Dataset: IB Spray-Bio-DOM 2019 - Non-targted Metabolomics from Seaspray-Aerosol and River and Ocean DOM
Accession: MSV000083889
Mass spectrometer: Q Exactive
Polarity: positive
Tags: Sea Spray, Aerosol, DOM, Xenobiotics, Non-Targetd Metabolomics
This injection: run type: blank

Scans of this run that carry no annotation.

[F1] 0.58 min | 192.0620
151.0354 ... 504 / 146.0300 ... 2217 / 128.0194 ... 10000 / 118.0350 ... 489 / 110.0088 ... 856 / 105.0034 ... 641 / 100.0244 ... 1350 / 86.9928 ... 336

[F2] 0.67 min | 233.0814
233.0815 ... 10000 / 215.0390 ... 1342 / 167.0403 ... 6167 / 148.9979 ... 203 / 107.0411 ... 224 / 80.9481 ... 231

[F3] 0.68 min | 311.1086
268.0835 ... 497 / 245.0676 ... 10000 / 227.0569 ... 7812 / 179.0264 ... 7207 / 161.0158 ... 4333 / 130.1593 ... 3162 / 80.9481 ... 504

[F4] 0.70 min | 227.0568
212.0207 ... 910 / 208.9999 ... 755 / 204.0396 ... 803 / 203.8809 ... 326 / 186.0286 ... 432 / 185.8706 ... 363 / 181.0234 ... 5796 / 180.9509 ... 520 / 179.0264 ... 10000 / 172.0455 ... 379 / 167.0404 ... 3386 / 163.0128 ... 3713 / 162.9251 ... 446 / 161.0151 ... 6416 / 161.0018 ... 3132 / 142.9729 ... 428 / 124.8976 ... 7515 / 107.0410 ... 3062 / 102.1275 ... 360 / 90.9767 ... 322

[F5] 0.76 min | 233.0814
233.0815 ... 10000 / 215.0389 ... 1394 / 209.9688 ... 208 / 195.9284 ... 941 / 187.0220 ... 272 / 185.0513 ... 204 / 177.9180 ... 429 / 167.0403 ... 6377 / 165.0449 ... 304 / 164.9917 ... 457 / 159.9075 ... 242 / 148.9975 ... 192 / 118.8807 ... 1370 / 107.0410 ... 408

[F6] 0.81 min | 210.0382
210.0385 ... 339 / 205.0328 ... 1436 / 192.1021 ... 722 / 187.0222 ... 10000 / 169.0115 ... 1865 / 163.9772 ... 408 / 151.0393 ... 635 / 120.9811 ... 977 / 118.8806 ... 337 / 102.9704 ... 2146 / 84.9600 ... 9102

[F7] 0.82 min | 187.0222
187.0222 ... 6646 / 169.0115 ... 1188 / 163.9764 ... 399 / 163.9660 ... 414 / 155.0637 ... 1261 / 146.0587 ... 357 / 134.9623 ... 404 / 131.0484 ... 498 / 122.0431 ... 3333 / 120.9811 ... 1213 / 119.9755 ... 1144 / 118.9675 ... 846 / 117.9596 ... 391 / 116.9519 ... 524 / 113.0382 ... 443 / 113.0219 ... 349 / 102.9705 ... 2446 / 84.9600 ... 10000

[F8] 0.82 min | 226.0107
226.0107 ... 340 / 202.9945 ... 6733 / 197.9262 ... 318 / 189.9890 ... 348 / 189.0556 ... 369 / 184.9840 ... 5991 / 182.0207 ... 331 / 174.9996 ... 3979 / 171.0444 ... 783 / 162.0073 ... 666 / 161.9700 ... 1170 / 159.0047 ... 5986 / 156.9891 ... 10000 / 140.9941 ... 7476 / 125.9612 ... 517 / 120.8785 ... 547 / 117.9802 ... 665 / 114.9564 ... 390 / 90.9480 ... 536 / 89.9402 ... 321 / 85.0591 ... 735 / 84.9600 ... 396

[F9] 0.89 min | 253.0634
205.0326 ... 1372 / 187.0221 ... 10000 / 169.0115 ... 2136 / 102.9704 ... 774 / 99.0442 ... 363 / 84.9599 ... 4167

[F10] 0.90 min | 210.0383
205.0329 ... 1523 / 192.1019 ... 1218 / 187.0221 ... 10000 / 169.0115 ... 1785 / 163.9774 ... 324 / 151.0392 ... 502 / 120.9811 ... 891 / 102.9704 ... 1927 / 84.9599 ... 9736

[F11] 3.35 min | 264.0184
264.0197 ... 490 / 259.0129 ... 645 / 246.2075 ... 635 / 246.0083 ... 429 / 241.0024 ... 10000 / 223.0947 ... 441 / 223.0140 ... 356 / 222.9921 ... 4905 / 215.0228 ... 1464 / 205.0860 ... 3167 / 204.9808 ... 308 / 197.0124 ... 3230 / 129.0702 ... 329 / 117.0703 ... 481

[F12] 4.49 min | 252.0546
247.0493 ... 10000 / 229.0385 ... 2935 / 221.0695 ... 462 / 203.0591 ... 743 / 193.1225 ... 1115 / 133.1017 ... 424 / 118.0946 ... 551 / 117.0911 ... 430
